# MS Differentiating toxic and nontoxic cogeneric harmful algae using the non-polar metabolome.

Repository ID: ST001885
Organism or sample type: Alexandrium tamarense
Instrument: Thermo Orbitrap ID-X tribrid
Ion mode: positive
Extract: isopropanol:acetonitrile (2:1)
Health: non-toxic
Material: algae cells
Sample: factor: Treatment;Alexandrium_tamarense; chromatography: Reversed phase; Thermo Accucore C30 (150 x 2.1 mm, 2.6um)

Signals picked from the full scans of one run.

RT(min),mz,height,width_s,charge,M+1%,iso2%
2.30,882.525,2.2e6,6,1,52,16
2.30,716.552,1.6e6,3,1,35,-
2.30,990.579,1.2e6,4,1,47,-
2.30,488.794,1.0e6,3,2,63,-
2.30,767.473,1.0e6,4,1,46,-
2.30,603.415,8.1e5,3,2,47,-
2.30,333.300,7.1e5,3,-,-,-
2.30,710.484,6.4e5,4,-,-,-
2.30,800.531,6.4e5,8,1,62,-
2.30,928.615,5.9e5,6,-,-,-
2.30,634.408,5.9e5,3,-,-,-
2.30,698.484,3.5e5,2,-,-,-
2.30,378.358,3.4e5,3,-,-,-
2.30,784.500,3.2e5,4,-,-,-
2.31,494.803,3.0e6,4,2,51,-
2.31,495.802,2.3e6,3,2,73,-
2.31,1008.589,1.4e6,5,1,59,20
2.31,992.594,1.4e6,6,1,53,20
2.31,820.557,1.3e6,8,-,-,-
2.31,784.469,9.8e5,3,1,43,-
2.31,559.388,8.8e5,3,2,48,-
2.31,581.401,6.4e5,3,2,66,-
2.31,714.390,6.2e5,3,1,37,-
2.31,783.468,5.2e5,4,-,-,-
2.31,916.594,4.6e5,6,1,68,-
2.31,997.550,3.8e5,9,-,-,-
2.31,528.862,3.7e5,3,-,-,-
2.32,802.510,3.1e6,8,1,45,13
2.32,502.810,2.9e6,4,2,63,-
2.32,540.387,1.5e6,3,-,-,-
2.32,672.526,1.4e6,3,1,41,-
2.32,823.461,1.3e6,6,1,51,12
2.32,620.393,1.2e6,3,1,35,28
2.32,602.426,1.0e6,4,1,27,-
2.32,790.547,7.1e5,4,1,56,-
2.32,537.375,7.1e5,3,-,-,-
2.32,422.348,5.1e5,3,-,-,-
2.32,599.410,5.0e5,19,-,-,-
2.32,995.534,4.6e5,3,-,-,-
2.32,951.602,3.5e5,15,-,-,-
2.33,807.466,2.8e6,5,1,59,15
2.33,427.303,2.1e6,3,-,-,-
2.33,628.500,2.0e6,3,1,42,-
2.33,838.547,1.1e6,3,1,65,39
2.33,834.573,7.8e5,8,-,-,-
2.33,387.311,6.1e5,3,-,-,-
2.33,873.592,5.2e5,3,-,-,-
2.33,1020.777,4.9e5,3,1,51,-
2.33,834.552,4.5e5,5,1,65,-
2.33,864.620,4.2e5,6,1,70,-
2.33,846.536,3.8e5,6,1,58,-
2.33,816.599,3.3e5,7,1,70,-
2.34,849.592,2.0e6,4,-,-,-
2.34,629.347,2.0e6,3,1,38,-
2.34,890.599,8.6e5,3,1,53,-
2.34,942.630,6.8e5,8,1,66,-
2.34,908.625,5.6e5,3,1,71,-
2.34,515.362,4.9e5,2,-,-,-
2.34,968.665,4.6e5,4,1,45,-
2.34,790.525,3.9e5,3,-,-,-
2.34,868.595,3.3e5,6,-,-,-
2.34,998.553,3.2e5,6,-,-,-
2.35,860.588,2.6e6,12,1,57,-
2.35,584.473,2.4e6,3,1,32,-
2.35,706.489,2.2e6,3,1,38,-
2.35,734.520,1.7e6,3,1,45,12
2.35,728.510,1.4e6,3,1,45,-
2.35,910.604,9.4e5,4,1,82,-
2.35,776.531,7.3e5,4,1,47,25
2.35,354.337,6.7e5,6,-,-,-
2.35,832.557,5.9e5,4,-,-,-
2.35,654.458,5.2e5,4,-,-,-
2.35,734.463,5.1e5,3,1,43,-
2.35,400.426,5.0e5,2,-,-,-
2.36,540.447,2.5e6,3,1,34,-
2.36,805.566,1.8e6,8,-,-,-
2.36,878.599,1.4e6,18,-,-,-
2.36,938.635,4.4e5,6,1,49,-
2.36,586.431,3.7e5,3,-,-,-
2.36,336.326,3.5e5,4,-,-,-
2.36,589.429,3.3e5,4,-,-,-
2.37,720.505,1.7e6,6,1,43,13
2.37,966.703,1.3e6,3,1,70,-
2.37,431.384,1.0e6,6,1,29,-
2.37,776.510,6.7e5,5,1,65,-
2.37,1078.818,5.8e5,3,1,53,-
2.37,758.563,5.6e5,2,-,-,-
2.37,880.613,5.5e5,4,1,66,-
2.37,980.719,4.9e5,3,1,61,-
2.37,882.548,4.9e5,2,-,-,-
2.37,872.630,4.4e5,3,-,-,-
2.37,545.402,3.6e5,5,-,-,-
2.38,496.421,2.5e6,3,1,26,-
2.38,668.473,1.6e6,4,1,39,-
2.38,836.586,5.0e5,5,1,69,-
2.38,862.646,3.8e5,2,-,-,-
2.38,849.476,3.7e5,7,-,-,-
2.38,828.604,3.6e5,3,-,-,-
2.38,748.407,1.8e6,3,1,43,25
2.38,862.604,1.7e6,7,1,64,-
2.38,831.466,6.2e5,6,1,53,-
2.38,714.536,5.7e5,3,-,-,-
2.38,807.556,4.1e5,2,1,56,-
2.38,866.590,3.9e5,9,-,-,-
2.39,452.395,1.7e6,3,-,-,-
2.39,924.620,1.3e6,3,1,82,-
2.39,501.376,1.1e6,3,1,35,-
2.39,800.516,8.4e5,3,1,75,-
2.39,670.510,8.3e5,3,-,-,-
2.39,884.565,7.9e5,8,-,-,-
2.39,879.602,7.7e5,18,-,-,-
2.39,836.471,7.5e5,5,1,43,-
2.39,748.535,7.1e5,5,1,39,-
2.39,674.440,6.7e5,3,-,-,-
2.39,826.510,6.5e5,4,1,58,-
2.39,806.569,5.8e5,7,1,59,39
2.39,980.558,5.5e5,4,-,-,-
2.39,376.319,5.2e5,4,-,-,-
2.39,738.515,4.0e5,4,-,-,-
2.39,1136.860,3.9e5,3,1,57,-
2.39,852.562,3.5e5,9,1,80,-
2.40,815.527,2.8e6,3,1,45,-
2.40,457.350,1.5e6,3,1,35,-
2.40,676.478,9.9e5,3,1,41,-
2.40,340.394,9.7e5,3,-,-,-
2.40,844.521,9.1e5,6,1,45,-
2.40,341.397,4.4e5,3,-,-,-
2.40,940.570,4.1e5,5,1,62,-
2.40,563.265,3.8e5,4,-,-,-
2.40,266.173,3.5e5,3,-,-,-
2.40,775.471,3.2e5,2,-,-,-
2.41,685.578,2.4e6,4,-,-,-
2.41,331.284,1.7e6,4,1,27,-
2.41,313.274,1.6e6,4,1,20,-
2.41,427.195,1.4e6,3,-,-,-
2.41,683.543,1.3e6,3,1,51,-
2.41,722.520,1.2e6,4,1,50,-
2.41,348.311,7.9e5,3,-,-,-
2.41,829.477,7.1e5,4,1,53,-
2.41,1360.070,6.5e5,3,1,96,-
2.41,679.418,6.3e5,3,-,-,-
2.41,882.550,5.8e5,5,1,74,47
2.41,724.500,5.7e5,3,-,-,-
2.41,774.594,5.4e5,4,-,-,-
2.41,675.466,5.1e5,3,-,-,-
2.41,954.540,5.0e5,4,1,64,-
2.41,862.568,4.9e5,4,-,-,-
2.41,612.447,4.7e5,3,-,-,-
2.41,820.482,4.4e5,3,-,-,-
2.41,974.657,4.0e5,6,1,56,-
2.41,481.314,3.8e5,3,-,-,-
2.41,784.578,3.5e5,6,1,65,-
2.41,731.595,3.4e5,4,-,-,-
2.41,745.507,3.2e5,4,-,-,-
2.42,703.588,2.1e6,4,-,-,-
2.42,406.329,1.6e6,4,1,28,-
2.42,413.324,1.6e6,3,1,29,-
2.42,940.651,1.5e6,4,1,49,20
2.42,374.307,1.5e6,2,1,29,-
2.42,846.536,1.3e6,3,1,39,-
2.42,712.515,1.2e6,3,-,-,-
2.42,712.430,1.1e6,4,1,40,-
2.42,792.562,9.3e5,7,1,65,-
2.42,626.484,8.6e5,3,-,-,-
2.42,854.577,8.2e5,3,1,42,-
2.42,391.342,6.0e5,3,-,-,-
2.42,707.503,5.9e5,3,-,-,-
2.42,831.545,5.7e5,6,-,-,-
2.42,836.567,5.6e5,5,1,54,-
2.42,862.583,5.5e5,4,1,70,-
2.42,806.578,5.1e5,7,1,67,-
2.42,880.594,4.6e5,4,1,49,-
2.42,379.263,4.3e5,3,-,-,-
2.42,834.456,3.9e5,8,-,-,-
2.42,870.609,3.5e5,4,1,53,-
2.42,731.447,3.4e5,4,-,-,-
2.42,851.492,3.4e5,4,-,-,-
2.42,806.542,3.3e5,6,-,-,-
2.42,357.281,3.3e5,3,-,-,-
2.42,882.573,3.2e5,3,-,-,-
2.43,830.578,2.3e6,7,-,-,-
2.43,828.562,1.6e6,8,1,48,-
2.43,833.481,1.5e6,4,1,46,-
2.43,660.424,1.2e6,3,-,-,-
2.43,828.526,1.2e6,4,1,74,-
2.43,408.368,1.2e6,4,-,-,-
2.43,338.342,1.0e6,12,1,26,-
2.43,838.583,9.9e5,4,1,49,-
2.43,738.552,8.0e5,3,-,-,-
2.43,730.568,8.0e5,3,1,45,-
2.43,582.407,7.3e5,3,-,-,-
2.43,587.413,7.0e5,2,-,-,-
2.43,732.616,6.7e5,5,1,44,-
2.43,674.463,6.1e5,4,-,-,-
2.43,885.569,5.5e5,12,-,-,-
2.43,840.539,5.4e5,4,-,-,-
2.43,654.437,5.2e5,5,1,50,-
2.43,847.553,5.1e5,3,-,-,-
2.43,932.646,4.7e5,3,1,41,-
2.43,373.311,4.4e5,4,-,-,-
